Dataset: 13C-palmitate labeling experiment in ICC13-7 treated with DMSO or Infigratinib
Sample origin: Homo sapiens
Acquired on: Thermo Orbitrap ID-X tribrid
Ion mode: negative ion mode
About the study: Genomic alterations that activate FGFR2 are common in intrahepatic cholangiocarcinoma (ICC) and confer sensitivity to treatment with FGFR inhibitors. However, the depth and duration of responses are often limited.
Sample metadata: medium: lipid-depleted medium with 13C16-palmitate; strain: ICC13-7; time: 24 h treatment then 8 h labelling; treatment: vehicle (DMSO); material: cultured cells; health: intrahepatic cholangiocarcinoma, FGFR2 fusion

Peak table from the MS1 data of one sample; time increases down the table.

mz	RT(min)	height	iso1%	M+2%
72.943	11.43	6.6e5	-	-
87.973	11.43	4.9e5	-	-
193.979	11.43	3.6e5	-	-
123.949	11.43	2.1e5	-	-
74.940	11.43	1.4e5	-	-
134.895	11.51	1.6e6	0	33
140.976	11.51	8.6e5	-	-
125.946	11.51	1.9e5	-	-
135.895	11.53	1.7e5	3	27
175.043	11.53	8.5e4	-	-
70.946	11.60	1.1e6	-	-
197.973	11.60	2.7e5	-	-
108.920	11.60	1.5e5	-	-
135.030	11.60	1.2e5	-	-
140.976	11.68	1.5e6	-	-
134.895	11.68	1.2e6	-	-
217.048	11.68	7.0e5	-	-
144.970	11.68	3.7e5	-	-
219.045	11.68	1.8e5	-	-
106.923	11.68	1.7e5	-	-
134.895	11.70	8.0e5	-	-
136.892	11.70	2.8e5	-	-
89.970	11.76	5.7e5	-	-
92.928	11.76	4.4e5	-	-
202.079	11.76	1.7e5	-	-
171.006	11.76	1.4e5	-	-
135.895	11.76	1.1e5	-	-
135.030	11.78	1.5e6	4	-
136.892	11.78	3.7e5	-	-
195.976	11.84	9.1e5	-	-
293.076	11.84	7.4e5	8	27
193.979	11.84	7.1e5	-	-
88.040	11.84	2.4e5	-	-
301.983	11.84	1.8e5	-	-
246.982	11.84	1.5e5	-	-
215.035	11.84	1.4e5	-	-
250.976	11.84	1.3e5	-	-
462.989	11.84	1.3e5	-	-
354.986	11.84	1.3e5	-	-
356.983	11.84	1.2e5	-	-
127.943	11.84	1.0e5	-	-
299.986	11.84	8.2e4	-	-
140.976	11.92	1.5e6	-	-
142.973	11.92	1.5e6	-	-
74.940	11.92	3.8e5	-	-
125.946	11.92	3.3e5	-	-
106.923	11.92	2.0e5	-	-
108.920	11.92	1.8e5	-	-
118.051	11.92	1.7e5	11	-
330.481	11.92	1.6e5	-	-
144.870	11.92	1.5e5	-	-
329.483	11.92	1.4e5	-	-
303.980	11.92	1.3e5	-	-
328.484	11.92	1.3e5	-	-
129.039	11.92	1.2e5	-	-
146.867	11.92	1.2e5	-	-
91.967	11.92	9.0e4	-	-
129.056	11.92	8.4e4	9	-
130.062	11.94	9.7e5	4	-
144.030	11.94	4.5e5	4	-
166.028	11.94	2.2e5	-	-
164.839	11.94	1.9e5	-	-
87.973	12.00	8.8e5	-	-
166.039	12.00	5.3e5	4	27
162.843	12.00	1.8e5	-	-
166.009	12.00	1.4e5	-	-
100.040	12.00	8.4e4	-	-
130.062	12.01	1.1e6	3	-
144.030	12.01	5.1e5	3	-
117.019	12.01	3.2e5	9	-
112.986	12.01	2.5e5	3	-
129.056	12.01	7.8e4	-	-
166.835	12.01	7.7e4	-	-
89.024	12.07	1.1e6	-	-
125.011	12.07	9.6e5	-	-
165.040	12.07	2.1e5	-	-
99.926	12.07	1.6e5	-	-
132.900	12.07	9.7e4	-	-
136.892	12.09	1.1e6	-	-
135.895	12.09	3.2e5	4	34
118.051	12.09	2.8e5	-	-
181.966	12.09	1.7e5	-	-
125.004	12.09	1.3e5	-	-
153.869	12.09	1.2e5	-	-
128.036	12.09	1.0e5	-	-
108.012	12.09	9.4e4	-	-
155.866	12.09	9.3e4	-	-
108.013	12.15	6.3e5	-	-
367.105	12.15	1.6e5	-	-
132.900	12.15	1.3e5	-	-
145.062	12.15	1.1e5	-	-
130.087	12.15	1.0e5	-	-
114.056	12.15	8.0e4	-	-
215.115	12.15	7.6e4	-	-
134.895	12.16	1.3e6	-	-
130.051	12.16	3.9e5	4	-
135.895	12.16	3.1e5	3	34
136.892	12.22	8.8e5	-	-
175.043	12.22	4.8e5	-	-
127.051	12.22	4.1e5	-	-
318.096	12.22	1.5e5	-	-
171.006	12.22	1.4e5	-	-
82.954	12.22	1.3e5	-	-
664.117	12.22	9.6e4	-	-
175.044	12.24	9.8e4	-	-
134.895	12.30	1.2e6	-	-
128.035	12.30	8.6e5	5	-
78.959	12.30	9.2e4	-	-
325.125	12.30	8.9e4	-	-
276.064	12.30	8.5e4	-	-
203.021	12.30	8.0e4	-	-
146.065	12.32	1.6e6	8	1
175.043	12.32	5.4e5	-	-
108.012	12.32	2.8e5	-	-
168.043	12.32	2.5e5	7	-
152.073	12.32	1.6e5	-	-
112.052	12.32	1.3e5	-	-
181.039	12.32	1.2e5	-	-
116.929	12.32	1.1e5	-	-
145.061	12.32	8.7e4	6	8
251.071	12.38	1.3e6	-	-
94.981	12.38	1.0e6	-	-
128.035	12.38	8.3e5	5	-
134.895	12.38	8.1e5	-	-
167.044	12.38	4.7e5	4	4
168.043	12.38	4.2e5	4	-
313.113	12.38	4.0e5	-	-
291.131	12.38	2.1e5	-	-
109.041	12.38	1.4e5	-	-
255.233	12.38	1.3e5	20	-
173.046	12.38	9.8e4	4	-
314.112	12.38	9.2e4	-	-
114.056	12.38	7.8e4	8	-
116.929	12.39	2.1e5	-	-
118.051	12.39	1.2e5	-	-
130.087	12.39	1.0e5	-	-
113.036	12.46	9.2e5	3	4
212.075	12.46	7.5e5	11	4
76.970	12.46	4.8e5	-	-
168.043	12.46	3.8e5	-	-
114.020	12.46	3.1e5	4	-
286.060	12.46	2.3e5	8	-
195.051	12.46	1.8e5	-	-
136.892	12.46	1.8e5	-	-
146.059	12.46	1.1e5	5	-
161.046	12.46	1.0e5	-	-
195.044	12.46	9.7e4	-	-
131.046	12.47	1.6e6	1	2
127.051	12.53	6.3e5	-	-
161.046	12.53	5.8e5	7	-
163.052	12.53	4.6e5	7	1
165.059	12.53	3.6e5	5	27
114.020	12.53	3.5e5	3	-
188.056	12.53	2.3e5	14	-
153.028	12.53	1.4e5	-	-
195.044	12.53	7.7e4	-	-
95.025	12.53	7.4e4	-	-
127.051	12.55	3.2e5	-	-
163.052	12.55	1.8e5	17	2
146.046	12.61	9.4e5	-	-
662.101	12.61	5.4e5	21	-
113.036	12.61	5.4e5	-	-
188.056	12.61	3.2e5	10	-
214.048	12.61	2.9e5	-	-
150.023	12.61	2.5e5	-	-
114.020	12.61	1.6e5	-	-
116.929	12.61	1.5e5	-	-
190.063	12.61	1.3e5	16	29
128.035	12.63	1.0e5	-	-
218.993	12.69	1.3e6	2	2
175.021	12.69	1.7e5	-	-
346.056	12.69	7.8e4	-	-
131.046	12.70	1.5e6	3	2
131.014	12.70	1.1e6	-	-
105.000	12.70	1.9e5	11	-
104.021	12.70	1.6e5	-	-
161.046	12.70	1.2e5	-	-
152.060	12.70	1.1e5	-	-
163.052	12.70	1.1e5	-	-
170.035	12.70	9.0e4	-	-
138.988	12.70	8.6e4	-	-
130.051	12.70	8.0e4	-	-
102.056	12.77	1.5e6	1	12
429.104	12.77	5.9e5	-	-
105.017	12.77	5.1e5	-	-
129.039	12.77	2.8e5	-	-
104.004	12.77	2.3e5	-	-
121.041	12.77	1.5e5	5	-
214.051	12.77	9.3e4	-	-
128.035	12.78	9.7e5	-	-
130.042	12.78	7.4e5	9	17
103.059	12.78	5.3e5	-	-
131.014	12.78	4.0e5	-	-
131.045	12.78	1.9e5	-	-
105.000	12.78	1.6e5	13	-
202.080	12.78	8.7e4	-	-
102.056	12.84	1.4e6	1	12
215.052	12.84	7.1e5	6	-
74.025	12.84	4.2e5	3	-
361.102	12.84	3.0e5	-	-
